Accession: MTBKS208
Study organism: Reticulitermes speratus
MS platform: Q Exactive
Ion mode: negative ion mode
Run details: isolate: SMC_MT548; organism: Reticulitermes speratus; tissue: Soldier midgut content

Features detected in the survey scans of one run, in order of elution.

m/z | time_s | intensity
357.977 | 3542 | 2.2e4
504.801 | 3542 | 2.1e4
539.786 | 3542 | 2.1e4
728.694 | 3542 | 2.0e4
541.785 | 3542 | 1.4e4
344.945 | 3544 | 2.1e4
614.714 | 3544 | 1.8e4
616.712 | 3544 | 1.6e4
553.887 | 3544 | 1.6e4
522.258 | 3544 | 1.3e4
333.975 | 3544 | 1.3e4
501.784 | 3546 | 3.4e4
662.710 | 3546 | 2.8e4
271.007 | 3548 | 2.1e4
297.868 | 3548 | 1.6e4
340.859 | 3550 | 2.7e4
420.985 | 3550 | 2.1e4
380.957 | 3550 | 1.6e4
452.293 | 3550 | 1.6e4
334.955 | 3550 | 1.6e4
551.745 | 3552 | 2.6e4
543.797 | 3552 | 1.6e4
659.714 | 3552 | 1.6e4
376.963 | 3552 | 1.5e4
344.978 | 3552 | 1.4e4
296.001 | 3554 | 3.3e4
566.770 | 3554 | 2.4e4
289.973 | 3554 | 2.3e4
572.886 | 3557 | 2.5e4
334.863 | 3557 | 2.5e4
279.954 | 3557 | 2.2e4
300.004 | 3557 | 1.9e4
441.785 | 3557 | 1.8e4
610.264 | 3557 | 1.7e4
290.853 | 3557 | 1.6e4
699.671 | 3557 | 1.6e4
509.795 | 3557 | 1.5e4
242.936 | 3557 | 1.3e4
637.703 | 3559 | 2.1e4
430.894 | 3559 | 2.0e4
